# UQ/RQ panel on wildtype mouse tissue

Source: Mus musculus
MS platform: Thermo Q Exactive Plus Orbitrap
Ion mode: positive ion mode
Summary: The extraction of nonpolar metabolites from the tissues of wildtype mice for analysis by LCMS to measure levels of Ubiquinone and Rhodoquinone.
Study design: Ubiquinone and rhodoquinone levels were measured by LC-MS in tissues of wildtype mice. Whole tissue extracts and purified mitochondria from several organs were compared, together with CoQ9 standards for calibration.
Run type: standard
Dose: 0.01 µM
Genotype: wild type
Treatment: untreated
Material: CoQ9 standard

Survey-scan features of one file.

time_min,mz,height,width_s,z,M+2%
5.53,685.5,9.0e3,7,-,-
5.54,900.8,9.3e3,10,-,-
5.56,610.6,3.4e4,3,-,-
5.56,688.5,1.6e4,8,-,-
5.56,862.7,8.5e3,3,-,-
5.60,610.6,3.4e4,10,1,-
5.60,628.5,2.7e4,6,-,-
5.60,700.6,9.5e3,10,-,-
5.60,698.8,8.8e3,4,-,-
5.61,847.6,1.2e4,12,-,-
5.61,618.6,1.2e4,4,-,-
5.62,709.5,4.9e4,245,-,-
5.62,668.6,1.3e4,9,-,-
5.62,696.6,1.2e4,3,-,-
5.62,832.6,1.0e4,21,-,-
5.62,656.5,1.0e4,7,-,-
5.63,629.5,1.8e4,6,-,-
5.64,857.6,1.6e4,9,-,-
5.64,853.7,9.9e3,6,-,-
5.64,643.5,8.4e3,14,-,-
5.65,773.6,1.5e4,7,-,-
5.65,714.7,1.0e4,8,-,-
5.65,682.8,9.4e3,3,-,-
5.66,864.7,1.2e4,39,-,-
5.66,850.7,1.1e4,14,-,-
5.66,622.4,1.0e4,60,-,-
5.66,855.7,9.1e3,6,-,-
5.66,694.5,8.8e3,6,-,-
5.67,888.8,1.8e4,50,-,-
5.67,744.6,1.0e4,18,-,-
5.68,900.7,1.0e4,23,-,-
5.68,696.6,1.0e4,4,-,-
5.70,705.5,1.2e4,27,-,-
5.71,644.5,2.5e4,157,-,-
5.71,955.7,1.1e4,20,-,-
5.72,628.5,2.5e4,8,-,-
5.72,696.6,1.0e4,2,-,-
5.73,757.5,9.5e3,39,-,-
5.74,658.5,2.3e4,180,-,-
5.74,618.6,1.1e4,9,1,-
5.75,656.5,1.0e4,10,-,-
5.76,773.6,1.3e4,4,-,-
5.76,730.7,1.1e4,11,-,-
5.76,952.7,1.1e4,9,-,-
5.76,830.6,9.4e3,33,-,-
5.76,834.7,8.6e3,15,-,-
5.77,769.6,1.2e4,26,-,-
5.77,682.8,1.1e4,6,-,-
5.77,697.6,1.1e4,14,1,-
5.77,803.6,1.0e4,12,-,-
5.78,659.5,1.6e4,9,-,-
5.78,744.6,1.1e4,12,-,-
5.79,899.7,1.9e4,41,-,-
5.79,965.7,1.0e4,8,-,-
5.79,970.7,9.6e3,23,-,-
5.80,857.7,1.5e4,11,-,-
5.80,662.7,1.5e4,9,-,-
5.80,846.6,9.2e3,17,-,-
5.80,746.7,8.7e3,10,-,-
5.81,630.8,1.7e4,15,-,-
5.81,850.7,1.3e4,4,1,-
5.81,661.5,1.1e4,25,-,-
5.81,961.7,1.0e4,10,1,-
5.81,877.7,1.0e4,19,-,-
5.81,828.6,8.9e3,12,-,-
5.82,689.5,8.8e3,7,-,-
5.82,704.5,8.8e3,4,-,-
5.83,853.7,1.3e4,9,-,-
5.83,930.7,1.1e4,18,-,-
5.83,633.6,1.1e4,20,-,-
5.84,698.8,1.6e4,9,-,-
5.84,653.5,1.1e4,12,-,-
5.84,959.7,1.1e4,15,-,-
5.84,852.7,1.0e4,27,-,-
5.84,948.7,8.9e3,22,-,-
5.85,657.5,2.1e4,10,-,-
5.85,638.7,1.5e4,5,-,-
5.85,621.6,1.3e4,6,-,-
5.85,643.5,8.8e3,17,-,-
5.86,613.6,2.4e4,2,-,-
5.86,771.6,1.2e4,6,-,-
5.86,957.7,9.3e3,9,-,-
5.87,659.5,1.2e4,6,-,-
5.88,610.6,3.2e4,11,1,-
5.88,781.6,1.2e4,16,-,-
5.88,833.6,9.7e3,3,-,-
5.90,766.5,1.9e4,7,-,-
5.90,700.6,8.9e3,9,-,-
5.91,621.6,1.8e4,6,1,-
5.92,613.6,2.8e4,6,-,-
5.92,687.5,2.5e4,2,-,-
5.92,628.5,2.3e4,9,-,-
5.92,601.6,1.1e4,4,-,-
5.93,771.6,2.3e4,4,-,-
5.93,717.6,1.1e4,15,-,-
5.93,860.7,1.1e4,10,-,-
5.93,618.6,8.5e3,2,-,-
5.94,879.7,1.1e4,9,-,-
5.94,780.6,1.0e4,40,-,-
5.95,696.6,9.1e3,6,-,-
5.96,641.6,1.8e4,2,-,-
5.96,688.5,1.7e4,11,-,-
5.96,643.6,1.2e4,12,1,-
5.98,668.6,1.5e4,7,-,-
5.98,638.6,1.4e4,10,-,-
5.99,771.6,2.7e4,5,1,-
5.99,700.5,1.1e4,7,-,-
5.99,757.6,8.9e3,9,-,-
6.00,687.4,3.2e4,25,-,-
6.00,630.8,2.0e4,17,1,28
6.00,655.5,1.7e4,116,-,-
6.00,857.7,1.6e4,14,-,-
6.00,969.7,1.2e4,10,-,-
6.00,961.7,1.1e4,4,-,-
6.00,758.6,1.0e4,7,-,-
6.00,834.7,8.5e3,9,-,-
6.01,601.5,1.2e4,15,-,-
6.01,617.5,1.1e4,9,-,-
6.02,657.5,1.9e4,5,-,-
6.02,714.7,1.4e4,27,1,-
6.02,798.7,1.2e4,9,-,-
6.02,833.6,9.3e3,31,1,-
6.02,829.6,8.4e3,9,-,-
6.03,641.6,4.6e4,4,-,-
6.03,628.5,2.8e4,9,-,-
6.03,752.5,2.0e4,8,-,-
6.03,646.7,1.6e4,4,-,-
6.03,696.6,1.3e4,6,-,-
6.03,714.7,1.1e4,9,-,-
6.03,853.6,1.1e4,20,-,-
6.03,851.6,9.2e3,11,-,-
6.03,875.7,8.8e3,9,-,-
6.04,903.7,1.8e4,12,-,-
6.04,888.8,1.5e4,25,-,-
6.04,751.5,1.4e4,5,-,-
6.04,611.6,1.3e4,10,-,-
6.04,608.6,1.2e4,6,-,-
6.04,654.6,1.2e4,3,-,-
6.04,643.5,9.0e3,10,-,-
6.04,828.6,8.4e3,9,-,-
6.05,668.6,4.3e4,4,-,-
6.05,632.6,2.2e4,116,-,-
6.05,690.5,1.1e4,10,-,-
6.06,636.6,1.9e4,2,-,-
6.06,688.5,1.6e4,6,-,-
6.06,659.5,1.4e4,12,-,-
6.06,812.6,1.4e4,15,-,-
6.06,742.6,9.8e3,9,1,-
6.06,946.7,9.6e3,4,-,-
6.06,821.6,9.2e3,9,-,-
6.07,772.6,1.2e4,4,-,-
6.07,757.5,1.2e4,17,-,-
6.07,952.7,1.1e4,10,-,-
6.07,877.7,1.1e4,12,-,-
6.08,730.6,1.4e4,72,-,-
6.10,657.5,1.6e4,2,-,-
6.10,694.6,1.1e4,5,-,-
6.10,637.5,1.0e4,10,-,-
6.13,751.5,1.3e4,3,-,-
6.14,654.6,2.4e4,6,-,-
6.14,626.6,1.7e4,10,-,-
6.14,688.5,1.5e4,7,-,-
6.14,637.6,1.3e4,8,-,-
6.14,692.6,1.2e4,17,-,-
6.14,697.6,8.7e3,16,-,-
6.15,698.7,1.2e4,4,-,-
6.15,659.5,1.1e4,6,-,-
6.15,662.7,1.0e4,5,-,-
6.16,694.6,1.8e4,4,-,-
6.16,646.8,1.6e4,6,-,-
6.16,661.5,1.3e4,11,-,-
6.16,717.5,9.4e3,10,-,-
6.16,803.6,9.3e3,31,-,-
6.16,798.7,9.3e3,6,-,-
6.17,612.6,4.7e4,6,-,-
6.17,752.5,1.6e4,3,-,-
6.17,639.6,9.6e3,7,-,-
6.18,657.5,1.6e4,7,-,-
6.18,601.5,1.1e4,10,-,-
6.19,636.6,3.2e4,14,-,-
6.19,670.6,2.4e4,10,-,-
6.19,857.6,1.5e4,7,-,-
6.19,659.5,1.5e4,4,-,-
6.19,695.6,1.2e4,7,-,-
6.20,626.6,1.8e4,14,-,-
6.20,662.6,8.8e3,20,-,-
6.21,798.7,8.7e3,9,-,-
6.22,638.6,4.9e4,4,1,-
6.22,752.5,2.0e4,3,-,-
6.22,730.7,1.0e4,5,-,-
6.23,613.6,2.5e4,9,-,-
6.24,654.6,2.6e4,7,-,-
6.24,629.5,2.1e4,12,-,-
6.24,646.8,1.5e4,7,-,-
6.24,821.6,1.1e4,4,-,-
6.24,633.6,8.9e3,26,-,-
6.24,631.6,8.8e3,8,-,-
6.24,844.7,8.6e3,7,-,-
6.25,611.6,3.3e4,24,-,-
6.25,657.5,1.8e4,5,-,-
